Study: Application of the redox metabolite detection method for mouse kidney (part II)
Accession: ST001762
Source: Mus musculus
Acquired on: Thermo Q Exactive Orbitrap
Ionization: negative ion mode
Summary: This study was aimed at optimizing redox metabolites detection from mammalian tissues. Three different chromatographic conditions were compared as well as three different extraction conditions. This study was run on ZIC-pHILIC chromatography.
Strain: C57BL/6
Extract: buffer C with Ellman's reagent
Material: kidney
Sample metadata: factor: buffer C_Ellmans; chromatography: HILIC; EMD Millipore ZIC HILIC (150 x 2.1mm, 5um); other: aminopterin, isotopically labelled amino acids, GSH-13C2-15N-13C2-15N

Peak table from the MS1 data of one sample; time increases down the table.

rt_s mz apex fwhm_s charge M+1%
604 345.011 1.3e5 12 - -
604 428.057 1.1e5 18 - -
604 422.954 9.4e4 8 - -
604 107.934 7.7e4 37 - -
604 139.001 7.1e4 10 - -
606 515.056 5.6e5 12 1 19
606 148.531 4.7e5 13 - -
606 402.061 4.6e5 21 1 37
606 557.082 4.3e5 15 1 13
606 353.076 3.8e5 14 - -
606 83.014 3.4e5 30 - -
606 247.049 3.3e5 14 1 13
606 390.037 3.3e5 20 - -
606 296.038 2.0e5 17 - -
606 533.066 1.9e5 13 1 35
606 218.103 1.6e5 13 - -
606 191.027 1.1e5 19 - -
606 236.077 9.3e4 15 - -
606 135.945 8.6e4 25 - -
606 98.490 8.5e4 17 - -
606 136.033 7.2e4 14 - -
607 296.087 8.4e4 13 - -
608 85.030 8.7e5 28 - -
608 185.057 4.8e5 13 - -
608 210.028 2.2e5 13 - -
608 130.999 2.1e5 27 - -
608 426.057 2.1e5 18 - -
608 189.052 1.9e5 41 - -
608 268.086 1.8e5 9 - -
608 191.011 1.6e5 19 - -
608 337.041 1.6e5 35 - -
608 385.052 1.4e5 18 - -
608 505.071 1.4e5 11 1 24
608 280.023 1.3e5 14 - -
608 88.012 1.3e5 26 - -
608 158.127 1.3e5 143 - -
608 490.097 1.1e5 9 - -
608 256.094 7.9e4 13 - -
608 201.017 7.7e4 13 - -
608 523.082 7.5e4 11 - -
610 428.027 6.4e5 15 1 19
610 443.014 1.0e5 11 - -
611 84.009 6.5e5 66 - -
611 294.993 3.0e5 25 - -
611 379.029 2.7e5 13 - -
611 628.059 2.4e5 12 - -
611 466.132 1.5e5 11 1 10
611 335.026 1.2e5 12 - -
611 369.988 1.0e5 18 - -
611 426.162 9.9e4 15 - -
611 679.131 9.4e4 12 1 41
611 225.049 8.6e4 8 - -
611 320.110 7.9e4 11 - -
611 118.041 7.5e4 41 - -
613 361.018 7.9e5 12 1 11
613 384.051 4.8e5 22 - -
613 168.991 4.3e5 15 - -
613 191.029 1.9e5 19 - -
613 613.142 1.9e5 11 1 19
613 425.003 1.6e5 16 - -
613 147.036 1.5e5 23 - -
613 129.024 1.2e5 9 - -
613 185.155 1.1e5 108 - -
613 208.046 8.8e4 15 - -
613 174.052 8.6e4 13 - -
613 306.940 8.1e4 11 - -
614 377.014 7.8e4 13 - -
615 317.111 7.5e5 13 1 14
615 152.981 6.8e5 22 - -
615 193.024 3.6e5 28 - -
615 271.105 2.5e5 14 - -
615 258.038 2.4e5 12 - -
615 423.040 2.4e5 14 1 26
615 405.029 2.3e5 13 1 33
615 280.104 2.2e5 12 - -
615 213.002 2.0e5 24 - -
615 399.042 1.7e5 11 1 16
615 246.977 1.4e5 7 - -
615 192.973 1.3e5 13 - -
615 361.039 1.1e5 11 - -
615 351.098 1.1e5 12 - -
615 441.050 1.0e5 14 - -
615 166.044 9.6e4 13 - -
615 350.067 9.1e4 17 - -
615 281.028 8.8e4 15 - -
615 487.021 7.5e4 15 - -
617 243.027 3.3e5 11 - -
617 229.553 3.0e5 16 2 19
617 171.041 1.7e5 15 - -
617 343.029 1.5e5 13 - -
617 208.018 1.1e5 11 - -
617 122.968 9.7e4 28 - -
617 293.997 9.1e4 12 - -
617 261.028 8.6e4 22 - -
617 335.073 8.6e4 12 - -
617 102.028 7.0e4 9 - -
618 401.132 1.4e5 15 1 10
618 242.078 7.5e4 13 - -
619 313.004 1.5e5 23 - -
619 260.089 1.3e5 24 - -
619 228.997 1.0e5 17 - -
619 259.130 9.4e4 13 - -
619 372.971 9.0e4 18 - -
619 110.025 7.2e4 30 - -
621 369.022 6.6e5 11 1 11
621 167.997 2.8e5 15 - -
621 539.067 2.7e5 11 1 22
621 267.073 2.2e5 13 - -
621 390.982 1.3e5 24 1 19
621 156.943 1.1e5 24 - -
621 561.051 9.7e4 10 1 29
621 482.097 9.1e4 11 - -
621 387.020 7.7e4 9 - -
624 231.027 4.4e5 13 - -
624 172.958 2.7e5 35 - -
624 239.034 1.5e5 15 - -
624 391.004 1.3e5 8 - -
624 74.994 1.1e5 24 - -
624 198.986 8.4e4 46 - -
624 177.041 7.5e4 13 - -
624 198.954 7.2e4 17 - -
624 283.141 7.1e4 13 - -
624 260.998 7.0e4 7 - -
625 695.091 1.9e5 9 1 20
626 91.022 7.4e5 22 - -
626 239.017 6.6e5 13 1 12
626 266.088 3.9e5 15 1 10
626 233.078 3.0e5 12 - -
626 103.004 2.7e5 20 - -
626 275.125 2.2e5 10 - -
626 177.029 1.7e5 11 - -
626 316.991 1.6e5 7 - -
626 503.055 1.5e5 4 - -
626 257.982 1.3e5 3 - -
626 281.126 1.2e5 10 - -
626 523.072 1.2e5 7 - -
626 319.115 1.1e5 15 - -
626 246.073 8.7e4 16 - -
626 503.162 8.6e4 26 1 11
626 341.073 8.2e4 13 - -
626 278.998 7.9e4 6 - -
626 510.041 7.5e4 7 - -
628 115.004 8.3e5 9 - -
628 488.059 3.0e5 8 1 10
628 161.994 1.8e5 15 - -
628 172.025 1.8e5 20 - -
628 287.136 1.3e5 12 - -
628 309.046 9.5e4 14 - -
628 467.000 9.4e4 7 - -
628 135.045 9.1e4 17 - -
628 297.956 8.2e4 9 - -
628 303.013 8.0e4 9 - -
628 86.025 7.9e4 11 - -
629 400.990 1.1e5 8 - -
630 193.035 9.3e5 24 1 8
630 177.004 8.1e5 15 1 7
630 357.948 4.1e5 14 - -
630 307.007 3.3e5 13 - -
630 276.084 2.4e5 11 - -
630 330.953 1.6e5 6 - -
630 283.070 1.4e5 13 - -
630 377.017 1.3e5 12 1 29
630 369.032 1.2e5 8 1 22
630 201.004 1.2e5 15 - -
630 366.974 1.1e5 4 - -
630 622.072 9.4e4 13 - -
630 230.997 9.3e4 8 - -
630 204.999 7.9e4 9 - -
630 444.033 7.9e4 16 - -
630 564.977 7.9e4 7 - -
630 195.969 7.1e4 9 - -
631 288.997 6.5e5 13 - -
631 259.971 4.0e5 15 - -
631 522.976 2.5e5 15 - -
631 395.028 1.1e5 10 - -
631 316.937 7.5e4 9 - -
632 281.031 8.0e5 10 1 4
632 282.065 4.0e5 12 - -
632 294.083 4.0e5 20 - -
632 182.009 2.2e5 28 - -
632 228.028 2.0e5 20 - -
632 238.992 1.4e5 10 - -
632 265.148 1.1e5 10 - -
632 261.007 1.0e5 11 - -
632 329.005 9.5e4 8 - -
632 135.945 8.7e4 30 - -
632 377.922 8.1e4 10 - -
632 119.050 7.8e4 22 - -
632 141.009 7.3e4 11 - -
632 154.015 7.2e4 15 - -
633 366.068 5.7e5 20 1 11
633 326.989 4.4e5 10 1 10
633 464.045 3.5e5 12 1 20
633 314.993 1.2e5 12 - -
633 268.983 1.2e5 12 - -
633 319.012 7.8e4 11 - -
634 196.895 6.7e5 17 - -
634 271.105 4.1e5 12 1 14
634 358.102 3.7e5 12 1 11
634 219.978 3.1e5 13 - -
